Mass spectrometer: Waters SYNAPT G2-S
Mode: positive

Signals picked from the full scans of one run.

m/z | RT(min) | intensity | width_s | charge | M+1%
1130.234 | 0.15 | 7.8e2 | 1 | - | -
488.482 | 0.16 | 5.4e2 | 10 | - | -
1058.230 | 0.20 | 8.3e2 | 9 | - | -
542.528 | 0.20 | 4.6e2 | 9 | 1 | 49
763.165 | 0.20 | 5.1e2 | 6 | - | -
335.320 | 0.21 | 7.4e2 | 16 | - | -
516.214 | 0.21 | 4.7e2 | 7 | - | -
268.282 | 0.33 | 8.7e2 | 2 | 1 | 21
194.106 | 0.35 | 6.9e2 | 14 | - | -
910.206 | 0.35 | 7.7e2 | 26 | - | -
332.965 | 0.35 | 5.1e2 | 11 | - | -
710.167 | 0.35 | 4.9e2 | 5 | - | -
762.179 | 0.37 | 8.3e2 | 6 | - | -
688.152 | 0.38 | 7.7e2 | 4 | - | -
402.388 | 0.38 | 4.7e2 | 4 | - | -
1057.239 | 0.41 | 9.1e2 | 1 | - | -
226.094 | 0.41 | 7.1e2 | 4 | - | -
761.179 | 0.43 | 9.2e2 | 6 | - | -
324.135 | 0.43 | 5.8e2 | 6 | - | -
332.955 | 0.52 | 4.9e2 | 9 | - | -
1058.243 | 0.53 | 6.2e2 | 5 | - | -
688.167 | 0.53 | 6.8e2 | 5 | - | -
340.997 | 0.55 | 5.9e2 | 17 | - | -
1057.246 | 0.58 | 4.8e2 | 7 | - | -
139.994 | 0.58 | 8.4e2 | 13 | - | -
182.071 | 0.58 | 7.1e2 | 5 | - | -
1058.227 | 0.59 | 6.5e2 | 17 | - | -
614.143 | 0.59 | 5.3e2 | 9 | - | -
984.214 | 0.60 | 9.3e2 | 23 | - | -
285.319 | 0.64 | 7.9e2 | 5 | - | -
710.166 | 0.64 | 6.5e2 | 2 | - | -
516.211 | 0.64 | 6.0e2 | 17 | - | -
429.063 | 0.65 | 7.9e2 | 7 | - | -
460.450 | 0.65 | 5.1e2 | 13 | - | -
124.017 | 0.65 | 4.8e2 | 7 | - | -
1132.255 | 0.65 | 6.2e2 | 4 | - | -
762.163 | 0.65 | 4.9e2 | 4 | - | -
1131.234 | 0.66 | 7.2e2 | 16 | - | -
515.208 | 0.66 | 5.6e2 | 4 | - | -
763.172 | 0.66 | 4.6e2 | 6 | - | -
570.557 | 0.67 | 5.3e2 | 7 | - | -
111.086 | 0.70 | 8.6e2 | 5 | - | -
948.227 | 0.70 | 4.5e2 | 10 | - | -
335.321 | 0.75 | 7.7e2 | 13 | - | -
614.144 | 0.75 | 4.9e2 | 22 | - | -
516.517 | 0.76 | 5.4e2 | 7 | - | -
348.305 | 0.77 | 7.8e2 | 39 | 1 | 32
542.533 | 0.77 | 6.5e2 | 17 | - | -
139.994 | 0.80 | 6.7e2 | 5 | - | -
324.129 | 0.81 | 7.7e2 | 11 | - | -
836.193 | 0.81 | 7.5e2 | 6 | - | -
402.385 | 0.81 | 7.2e2 | 15 | - | -
910.212 | 0.82 | 8.5e2 | 4 | - | -
1058.239 | 0.82 | 7.6e2 | 3 | - | -
1057.217 | 0.82 | 7.5e2 | 4 | - | -
280.101 | 0.82 | 4.6e2 | 3 | - | -
983.223 | 0.83 | 9.4e2 | 3 | - | -
762.176 | 0.83 | 8.6e2 | 14 | - | -
324.133 | 0.83 | 6.5e2 | 3 | - | -
1130.260 | 0.85 | 7.9e2 | 7 | - | -
763.166 | 0.87 | 4.8e2 | 9 | - | -
1056.213 | 0.88 | 7.0e2 | 2 | - | -
357.047 | 1.01 | 4.6e2 | 2 | - | -
909.186 | 1.02 | 4.6e2 | 9 | - | -
519.107 | 1.03 | 4.9e2 | 2 | - | -
614.146 | 1.03 | 4.7e2 | 7 | - | -
688.151 | 1.03 | 4.5e2 | 6 | - | -
504.079 | 1.04 | 4.8e2 | 3 | - | -
1058.233 | 1.04 | 6.6e2 | 5 | - | -
356.048 | 1.05 | 4.5e2 | 8 | - | -
1058.224 | 1.05 | 7.9e2 | 14 | - | -
460.450 | 1.05 | 5.7e2 | 14 | - | -
324.129 | 1.05 | 5.0e2 | 14 | - | -
280.101 | 1.05 | 4.8e2 | 18 | - | -
710.157 | 1.09 | 4.7e2 | 4 | - | -
327.361 | 1.09 | 6.1e2 | 8 | - | -
422.168 | 1.09 | 4.6e2 | 11 | - | -
337.120 | 1.09 | 4.9e2 | 12 | - | -
985.212 | 1.10 | 5.5e2 | 1 | - | -
304.066 | 1.10 | 5.3e2 | 5 | - | -
115.951 | 1.11 | 7.2e2 | 14 | - | -
613.154 | 1.11 | 6.0e2 | 5 | - | -
1131.250 | 1.11 | 7.9e2 | 5 | 1 | 56
340.689 | 1.11 | 4.6e2 | 7 | - | -
538.137 | 1.17 | 4.9e2 | 7 | - | -
393.261 | 1.19 | 6.8e2 | 3 | - | -
215.243 | 1.19 | 5.0e2 | 8 | - | -
388.369 | 1.21 | 6.0e2 | 6 | - | -
688.151 | 1.23 | 5.1e2 | 5 | - | -
208.084 | 1.25 | 5.0e2 | 22 | - | -
538.125 | 1.27 | 8.2e2 | 10 | - | -
488.480 | 1.27 | 5.1e2 | 5 | - | -
538.132 | 1.28 | 7.9e2 | 17 | - | -
710.156 | 1.28 | 5.1e2 | 5 | - | -
516.210 | 1.31 | 5.6e2 | 17 | - | -
515.512 | 1.32 | 8.8e2 | 2 | - | -
836.186 | 1.32 | 9.0e2 | 1 | - | -
324.134 | 1.32 | 6.0e2 | 3 | - | -
710.162 | 1.33 | 8.0e2 | 5 | 1 | 36
415.010 | 1.33 | 4.5e2 | 7 | - | -
910.208 | 1.33 | 8.1e2 | 7 | - | -
348.301 | 1.33 | 7.0e2 | 6 | - | -
332.339 | 1.35 | 7.5e2 | 9 | - | -
332.285 | 1.35 | 4.7e2 | 16 | - | -
111.084 | 1.39 | 7.9e2 | 4 | - | -
762.181 | 1.39 | 6.7e2 | 9 | - | -
836.177 | 1.42 | 5.6e2 | 6 | - | -
346.289 | 1.44 | 8.3e2 | 5 | - | -
503.075 | 1.44 | 7.4e2 | 7 | - | -
752.194 | 1.44 | 7.7e2 | 7 | 1 | 47
1131.247 | 1.44 | 4.7e2 | 5 | - | -
364.297 | 1.45 | 4.6e2 | 12 | - | -
688.155 | 1.48 | 9.0e2 | 2 | - | -
96.916 | 1.48 | 7.9e2 | 2 | - | -
614.143 | 1.48 | 5.4e2 | 2 | - | -
766.219 | 1.49 | 5.4e2 | 9 | - | -
324.129 | 1.50 | 7.6e2 | 12 | - | -
231.052 | 1.50 | 7.5e2 | 5 | - | -
147.003 | 1.50 | 6.2e2 | 8 | - | -
247.015 | 1.50 | 5.4e2 | 3 | - | -
78.980 | 1.50 | 4.6e2 | 3 | - | -
283.158 | 1.52 | 8.3e2 | 4 | - | -
226.094 | 1.52 | 7.8e2 | 27 | - | -
329.297 | 1.52 | 7.1e2 | 3 | - | -
371.304 | 1.52 | 6.7e2 | 3 | - | -
608.350 | 1.52 | 6.5e2 | 4 | - | -
432.254 | 1.52 | 6.3e2 | 3 | - | -
476.276 | 1.52 | 5.4e2 | 4 | - | -
564.324 | 1.52 | 4.9e2 | 3 | - | -
133.079 | 1.52 | 4.8e2 | 3 | - | -
371.204 | 1.52 | 4.5e2 | 4 | - | -
124.079 | 1.54 | 8.7e2 | 3 | - | -
506.246 | 1.54 | 5.7e2 | 6 | - | -
372.285 | 1.54 | 4.9e2 | 3 | - | -
225.148 | 1.54 | 7.9e2 | 2 | - | -
59.057 | 1.54 | 7.3e2 | 6 | - | -
192.126 | 1.54 | 5.4e2 | 2 | - | -
327.182 | 1.54 | 4.7e2 | 4 | - | -
422.169 | 1.55 | 8.0e2 | 5 | - | -
225.146 | 1.55 | 7.2e2 | 12 | - | -
285.200 | 1.55 | 5.6e2 | 4 | - | -
124.017 | 1.56 | 5.3e2 | 9 | - | -
211.131 | 1.56 | 7.4e2 | 5 | - | -
1058.236 | 1.58 | 4.5e2 | 4 | - | -
948.221 | 1.61 | 5.9e2 | 3 | 1 | 78
128.111 | 1.62 | 6.6e2 | 5 | - | -
170.119 | 1.63 | 8.2e2 | 15 | - | -
129.095 | 1.63 | 5.0e2 | 7 | - | -
395.170 | 1.63 | 4.6e2 | 11 | 1 | 30
256.949 | 1.63 | 8.6e2 | 2 | - | -
324.134 | 1.63 | 4.8e2 | 3 | - | -
239.161 | 1.63 | 4.5e2 | 7 | - | -
186.047 | 1.64 | 5.8e2 | 2 | - | -
183.102 | 1.64 | 5.2e2 | 13 | - | -
610.142 | 1.66 | 6.3e2 | 2 | - | -
181.097 | 1.66 | 5.1e2 | 4 | - | -
686.150 | 1.66 | 8.1e2 | 1 | - | -
422.170 | 1.66 | 5.4e2 | 3 | - | -
414.143 | 1.66 | 4.9e2 | 1 | - | -
1022.241 | 1.66 | 4.6e2 | 1 | - | -
361.344 | 1.66 | 4.6e2 | 1 | - | -
197.116 | 1.67 | 5.3e2 | 1 | - | -
687.167 | 1.67 | 4.6e2 | 2 | - | -
984.205 | 1.67 | 4.5e2 | 3 | - | -
422.167 | 1.68 | 6.7e2 | 2 | - | -
139.115 | 1.68 | 5.7e2 | 9 | - | -
198.148 | 1.69 | 5.3e2 | 3 | - | -
1128.257 | 1.70 | 8.1e2 | 2 | - | -
346.106 | 1.71 | 4.6e2 | 1 | - | -
612.143 | 1.72 | 4.8e2 | 1 | - | -
687.166 | 1.72 | 4.5e2 | 3 | - | -
1058.227 | 1.72 | 6.8e2 | 7 | - | -
984.214 | 1.76 | 8.0e2 | 3 | - | -
1132.242 | 1.79 | 8.5e2 | 15 | - | -
909.215 | 1.79 | 5.4e2 | 3 | - | -
352.195 | 1.79 | 4.7e2 | 3 | 1 | 37
111.085 | 1.84 | 8.9e2 | 11 | - | -
949.228 | 1.84 | 7.0e2 | 4 | 1 | 44
873.212 | 1.84 | 5.9e2 | 4 | - | -
947.227 | 1.84 | 5.9e2 | 3 | 1 | 51
836.196 | 1.84 | 4.8e2 | 3 | - | -
835.198 | 1.84 | 4.7e2 | 4 | - | -
516.212 | 1.86 | 4.7e2 | 13 | 1 | 51
1131.229 | 1.89 | 4.9e2 | 4 | - | -
202.168 | 1.91 | 7.5e2 | 14 | - | -
1133.242 | 1.91 | 4.7e2 | 3 | - | -
1130.228 | 1.91 | 9.4e2 | 4 | - | -
985.202 | 1.91 | 4.5e2 | 5 | - | -
440.189 | 1.92 | 4.6e2 | 4 | - | -
984.214 | 1.94 | 8.5e2 | 22 | - | -
1058.217 | 1.94 | 6.6e2 | 5 | - | -
147.002 | 1.96 | 5.2e2 | 10 | - | -
766.220 | 1.96 | 6.3e2 | 9 | - | -
324.129 | 1.98 | 4.9e2 | 12 | - | -
346.112 | 1.98 | 4.5e2 | 4 | - | -
752.180 | 1.99 | 5.8e2 | 2 | - | -
1059.224 | 2.00 | 5.7e2 | 5 | - | -
910.194 | 2.00 | 7.6e2 | 8 | - | -
338.142 | 2.01 | 5.7e2 | 13 | - | -
124.080 | 2.04 | 5.0e2 | 16 | - | -
